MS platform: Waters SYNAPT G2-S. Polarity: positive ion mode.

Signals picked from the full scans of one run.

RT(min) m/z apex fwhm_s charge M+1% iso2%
12.30 360.361 4.6e2 107 - - -
12.30 845.698 4.4e2 92 - - -
12.30 107.060 4.1e2 91 - - -
12.30 126.077 3.5e2 64 - - -
12.30 114.893 3.2e2 97 - - -
12.30 250.179 3.1e2 87 - - -
12.30 188.118 2.6e2 92 - - -
12.30 181.132 2.5e2 31 - - -
12.38 631.110 2.6e3 15 - - -
12.38 174.128 1.1e3 253 - - -
12.38 355.070 7.9e2 16 - - -
12.38 377.119 7.0e2 64 - - -
12.38 478.833 5.6e2 87 - - -
12.38 121.039 5.0e2 77 - - -
12.38 167.118 4.2e2 132 - - -
12.38 385.290 4.0e2 69 - - -
12.38 192.138 3.4e2 112 - - -
12.38 241.175 2.7e2 31 - - -
12.38 235.129 2.6e2 64 - - -
12.38 249.047 2.2e2 35 - - -
12.44 179.064 1.5e3 250 - - -
12.44 136.112 9.1e2 92 - - -
12.44 130.065 6.3e2 31 - - -
12.44 147.091 4.8e2 209 - - -
12.44 165.048 3.6e2 107 - - -
12.44 808.740 3.3e2 40 - - -
12.44 181.109 2.9e2 59 - - -
12.44 187.144 2.8e2 79 - - -
12.44 299.183 2.8e2 40 - - -
12.44 121.075 2.0e2 31 - - -
12.50 123.092 1.8e3 225 - - -
12.50 122.096 1.7e3 228 - - -
12.50 271.188 1.0e3 92 - - -
12.50 193.135 5.7e2 23 - - -
12.50 178.134 4.7e2 97 - - -
12.50 303.139 2.9e2 31 - - -
12.50 377.176 2.8e2 31 - - -
12.50 208.111 2.5e2 43 - - -
12.50 338.342 2.5e2 72 - - -
12.50 457.348 2.4e2 20 - - -
12.50 162.128 2.3e2 40 - - -
12.58 537.351 3.7e3 25 - - -
12.58 315.177 1.0e3 233 - - -
12.58 289.125 7.3e2 56 - - -
12.58 175.132 5.8e2 153 - - -
12.58 313.161 5.5e2 72 - - -
12.58 373.216 4.4e2 112 - - -
12.58 666.817 4.2e2 28 - - -
12.58 309.203 3.0e2 56 - - -
12.58 353.209 2.6e2 72 - - -
12.58 279.156 2.6e2 44 - - -
12.58 624.844 2.5e2 56 - - -
12.63 230.143 1.0e3 140 - - -
12.63 109.076 9.5e2 228 - - -
12.63 331.208 9.3e2 250 - - -
12.63 135.003 6.2e2 53 - - -
12.63 195.123 5.9e2 36 - - -
12.63 150.128 5.2e2 137 - - -
12.63 761.565 5.1e2 40 1 70 -
12.63 163.123 4.1e2 132 - - -
12.63 705.506 3.9e2 97 - - -
12.63 786.813 3.5e2 41 - - -
12.63 771.610 3.4e2 23 - - -
12.63 746.600 3.4e2 36 - - -
12.63 152.082 3.3e2 92 - - -
12.63 167.080 3.0e2 44 - - -
12.63 126.066 2.5e2 71 - - -
12.71 684.200 5.0e3 16 1 58 40
12.71 273.167 3.0e3 241 - - -
12.71 125.107 1.3e3 233 - - -
12.71 375.213 1.3e3 241 - - -
12.71 236.167 7.2e2 156 - - -
12.71 190.912 5.0e2 152 - - -
12.71 259.152 3.8e2 56 - - -
12.71 787.583 3.3e2 41 - - -
12.71 126.091 2.5e2 28 - - -
12.77 273.094 1.8e3 241 - - -
12.77 706.128 1.5e3 20 - - -
12.77 158.096 1.4e3 245 - - -
12.77 705.124 1.3e3 28 - - -
12.77 285.203 5.5e2 100 - - -
12.77 350.266 3.7e2 20 - - -
12.77 707.120 3.7e2 23 - - -
12.77 184.111 3.3e2 84 - - -
12.77 191.129 3.3e2 41 - - -
12.77 361.241 3.2e2 36 - - -
12.77 153.103 3.1e2 64 - - -
12.77 168.114 3.0e2 84 - - -
12.77 181.108 2.9e2 41 - - -
12.77 171.063 2.7e2 76 - - -
12.77 299.110 2.5e2 36 - - -
12.77 719.520 2.4e2 16 - - -
12.77 831.680 2.4e2 24 - - -
12.85 215.125 3.7e3 241 - - -
12.85 361.146 1.4e3 246 - - -
12.85 150.103 6.8e2 112 - - -
12.85 336.127 3.6e2 97 - - -
12.85 151.098 3.2e2 36 - - -
12.85 122.071 2.8e2 52 - - -
12.85 256.263 2.2e2 51 - - -
12.91 125.082 2.7e3 241 - - -
12.91 685.434 2.3e3 12 - - -
12.91 156.080 4.8e2 81 - - -
12.91 220.112 4.5e2 84 - - -
12.91 227.125 4.3e2 97 - - -
12.91 393.297 4.2e2 77 - - -
12.91 114.091 3.4e2 81 - - -
12.91 307.189 3.2e2 48 - - -
12.91 478.831 3.0e2 31 - - -
12.91 218.154 2.0e2 36 - - -
12.96 701.406 2.3e3 12 - - -
12.96 399.176 4.5e2 15 - - -
12.96 347.129 3.3e2 40 - - -
12.96 356.189 2.8e2 16 - - -
13.04 201.073 1.4e3 246 - - -
13.04 166.098 8.6e2 129 - - -
13.04 107.967 6.7e2 43 - - -
13.04 149.083 6.3e2 68 - - -
13.04 279.192 3.3e2 99 - - -
13.04 398.240 3.1e2 44 - - -
13.10 467.203 2.0e3 23 - - -
13.10 483.177 1.3e3 28 1 25 -
13.10 139.914 7.8e2 56 - - -
13.10 283.225 4.0e2 61 - - -
13.10 352.102 3.8e2 33 - - -
13.10 127.087 3.8e2 176 - - -
13.10 359.204 3.5e2 36 - - -
13.10 166.134 3.4e2 72 - - -
13.10 153.115 3.3e2 28 - - -
13.10 220.108 3.1e2 33 - - -
13.10 154.098 2.7e2 28 - - -
13.10 259.094 2.5e2 64 - - -
13.18 102.128 3.1e3 17 - - -
13.18 165.114 2.1e3 20 - - -
13.18 248.870 1.6e3 17 - - -
13.18 259.914 9.5e2 28 - - -
13.18 123.941 7.9e2 44 - - -
13.18 447.900 7.1e2 16 - - -
13.18 112.896 7.1e2 89 - - -
13.18 381.109 6.7e2 44 - - -
13.18 379.914 6.4e2 21 - - -
13.18 255.123 5.3e2 23 - - -
13.18 139.123 5.1e2 228 - - -
13.18 264.844 5.1e2 28 - - -
13.18 199.094 3.7e2 88 - - -
13.18 691.501 2.6e2 61 - - -
13.24 103.956 4.6e3 107 - - -
13.24 128.143 3.8e3 17 - - -
13.24 105.954 2.5e3 79 - - -
13.24 232.897 2.4e3 17 - - -
13.24 436.857 1.8e3 17 - - -
13.24 368.870 1.6e3 17 - - -
13.24 216.923 1.6e3 28 - - -
13.24 213.110 1.6e3 241 - - -
13.24 146.981 1.6e3 24 - - -
13.24 148.087 1.4e3 76 - - -
13.24 387.136 1.3e3 17 - - -
13.24 724.778 1.3e3 13 - - -
13.24 260.897 1.2e3 13 - - -
13.24 384.843 1.1e3 17 - - -
13.24 410.848 1.0e3 17 - - -
13.24 656.791 9.9e2 21 - - -
13.24 100.112 9.4e2 20 - - -
13.24 250.868 7.5e2 17 - - -
13.24 438.855 7.2e2 25 - - -
13.24 588.807 7.0e2 13 - - -
13.24 479.849 6.9e2 25 - - -
13.24 454.829 6.5e2 21 - - -
13.24 218.919 6.0e2 36 - - -
13.24 354.893 5.9e2 21 - - -
13.24 178.122 5.9e2 28 - - -
13.24 103.075 5.4e2 161 - - -
13.24 740.753 5.2e2 17 - - -
13.24 290.074 5.1e2 99 - - -
13.24 108.081 4.9e2 208 - - -
13.24 336.836 4.8e2 28 - - -
13.24 658.792 4.8e2 21 - - -
13.24 139.087 4.7e2 241 - - -
13.24 157.084 4.6e2 225 - - -
13.24 252.875 4.3e2 33 - - -
13.24 430.240 4.1e2 25 - - -
13.24 386.840 4.0e2 53 - - -
13.24 742.749 3.4e2 21 - - -
13.24 327.904 3.4e2 28 - - -
13.24 846.698 3.1e2 36 - - -
13.24 178.159 3.0e2 124 - - -
13.24 547.833 3.0e2 21 - - -
13.32 194.117 3.1e3 20 - - -
13.32 371.162 2.8e3 20 - - -
13.32 144.982 2.7e3 144 - - -
13.32 231.122 1.4e3 20 - - -
13.32 271.166 1.2e3 15 - - -
13.32 667.833 9.5e2 25 - - -
13.32 156.043 9.1e2 17 - - -
13.32 125.071 8.2e2 17 - - -
13.32 121.040 7.5e2 12 - - -
13.32 216.126 6.5e2 25 - - -
13.38 120.081 8.2e2 20 - - -
13.38 118.065 3.1e2 73 - - -
13.44 133.929 4.2e3 12 - - -
13.44 137.964 3.7e3 16 - - -
13.44 130.958 2.5e3 16 - - -
13.44 138.972 2.1e3 12 - - -
13.44 122.964 1.9e3 16 - - -
13.44 231.907 1.7e3 16 - - -
13.44 133.064 1.4e3 25 - - -
13.44 197.893 9.1e2 12 - - -
13.44 127.958 8.8e2 12 - - -
13.44 121.958 8.5e2 28 - - -
13.44 238.884 7.5e2 20 - - -
13.51 184.885 3.3e3 16 - - -
13.51 156.890 2.5e3 16 - - -
13.51 241.884 2.2e3 13 1 17 -
13.51 109.969 2.2e3 20 - - -
13.51 197.916 1.6e3 16 - - -
13.51 108.961 1.6e3 21 - - -
13.51 213.889 1.3e3 13 - - -
13.51 185.884 5.1e2 16 - - -
13.51 100.932 4.2e2 52 - - -
13.57 115.979 5.8e2 28 - - -
13.57 107.960 4.2e2 16 - - -
13.57 110.977 3.1e2 44 - - -
13.65 141.958 4.3e3 44 - - -
13.65 111.968 1.5e3 36 - - -
13.65 230.890 1.4e3 28 - - -
13.65 116.975 1.1e3 24 - - -
13.65 139.963 3.7e2 28 - - -
13.65 187.129 3.0e2 36 - - -
13.71 160.965 6.3e2 24 - - -
13.71 201.927 4.3e2 60 - - -
13.71 280.097 2.9e2 23 - - -
13.71 173.869 2.9e2 23 - - -
13.71 258.859 2.7e2 28 - - -
13.71 292.860 2.2e2 36 - - -
13.79 192.922 1.4e3 56 - - -
13.79 135.992 9.6e2 24 - - -
13.79 258.886 8.9e2 36 - - -
13.79 138.962 5.6e2 48 - - -
13.79 128.971 4.6e2 39 - - -
13.79 155.959 4.0e2 55 - - -
13.79 169.916 3.6e2 20 - - -
13.79 325.869 3.3e2 44 - - -
13.79 264.344 2.5e2 39 - - -
13.79 151.944 2.4e2 16 - - -
13.84 193.930 5.8e2 56 - - -
13.84 240.393 4.4e2 24 - - -
13.84 295.836 4.3e2 32 - - -
13.84 308.862 4.1e2 35 - - -
13.84 402.807 3.5e2 55 - - -
13.84 293.856 3.2e2 23 - - -
13.84 291.860 3.0e2 36 - - -
13.84 407.823 3.0e2 43 - - -
13.84 337.859 2.8e2 39 - - -
13.84 115.940 2.6e2 44 - - -
13.84 202.425 2.6e2 31 - - -
13.84 251.870 2.4e2 28 - - -
13.84 237.891 2.2e2 47 - - -
13.84 160.951 2.2e2 28 - - -
13.84 281.852 2.0e2 28 - - -
13.90 172.977 1.7e3 52 - - -
13.90 275.888 1.5e3 44 - - -
13.90 247.891 1.3e3 64 - - -
13.90 219.898 8.4e2 41 - - -
13.90 149.956 5.9e2 15 - - -
13.90 217.859 5.6e2 32 - - -
13.90 196.410 4.9e2 36 - - -
13.90 267.371 4.2e2 52 - - -
13.90 138.984 3.8e2 28 - - -
13.90 297.874 3.7e2 36 - - -
13.90 202.893 3.6e2 68 - - -
13.90 453.784 3.3e2 44 - - -
13.90 180.424 2.3e2 28 - - -
13.90 443.729 2.2e2 28 - - -
13.90 239.377 2.2e2 31 - - -
13.90 207.945 2.0e2 31 - - -
13.90 278.341 1.8e2 35 - - -
13.90 248.359 1.7e2 24 - - -
13.98 191.932 1.0e3 59 - - -
13.98 172.862 6.7e2 43 - - -
13.98 145.929 5.2e2 41 - - -
13.98 168.917 4.1e2 52 - - -
13.98 193.942 3.8e2 39 - - -
13.98 174.935 3.7e2 31 - - -
13.98 226.393 3.6e2 47 - - -
13.98 261.909 3.4e2 28 - - -
13.98 246.861 3.3e2 67 - - -
13.98 187.404 3.2e2 36 - - -
13.98 386.835 3.2e2 31 - - -
13.98 180.917 2.7e2 24 - - -
13.98 153.919 2.7e2 35 - - -
13.98 271.907 2.3e2 20 - - -
13.98 143.970 2.2e2 59 - - -
13.98 296.840 1.8e2 23 - - -
14.03 262.857 1.7e3 47 - - -
14.03 411.755 1.1e3 64 - - -
14.03 285.882 6.4e2 28 - - -
14.03 273.890 6.3e2 51 - - -
14.03 303.884 6.2e2 43 - - -
14.03 252.896 4.0e2 39 - - -
14.03 343.808 4.0e2 72 - - -
14.03 255.944 3.5e2 28 - - -
14.03 197.917 3.2e2 28 - - -
14.03 260.862 2.9e2 60 - - -
14.03 192.910 2.6e2 36 - - -
14.03 116.928 2.2e2 36 - - -
14.03 211.924 2.1e2 51 - - -
14.03 277.891 1.7e2 28 - - -
14.03 145.978 1.7e2 55 - - -
14.11 131.970 3.9e2 31 - - -
14.11 197.901 3.7e2 36 - - -
14.11 194.950 2.4e2 36 - - -
14.11 464.744 2.3e2 49 - - -
14.11 193.423 2.3e2 67 - - -
14.17 309.935 2.0e3 43 1 21 -
14.17 385.838 5.7e2 40 - - -
14.17 396.789 4.7e2 55 - - -
14.17 263.869 3.9e2 35 - - -
14.17 211.398 3.5e2 39 - - -
14.17 156.992 3.1e2 47 - - -
14.17 288.855 2.9e2 24 - - -
14.17 207.933 2.5e2 31 - - -
14.17 234.921 2.3e2 28 - - -
14.17 129.983 1.9e2 16 - - -
14.25 193.951 5.8e2 32 - - -
14.25 156.965 3.8e2 55 - - -
14.25 196.886 2.2e2 36 - - -
14.25 387.839 1.8e2 32 - - -
14.25 379.785 1.5e2 43 - - -
14.30 223.954 2.4e2 32 - - -
14.30 461.738 1.6e2 36 - - -
14.30 232.866 1.6e2 28 - - -
14.36 326.864 5.1e2 43 - - -
14.36 193.947 4.0e2 55 - - -
14.36 194.943 2.9e2 28 - - -
14.36 136.922 1.9e2 28 - - -
14.36 256.878 1.8e2 28 - - -
14.36 114.957 1.7e2 39 - - -
14.44 367.892 3.6e2 28 - - -
14.44 425.780 3.4e2 47 - - -
14.44 263.899 2.8e2 47 - - -
14.44 339.896 2.1e2 23 - - -
14.57 305.929 2.4e2 39 - - -
14.57 363.864 2.0e2 31 - - -
14.57 327.845 1.4e2 31 - - -
14.63 149.023 2.2e2 36 - - -
14.63 394.796 1.7e2 28 - - -
14.71 321.885 4.9e2 36 - - -
14.71 289.918 1.8e2 31 - - -
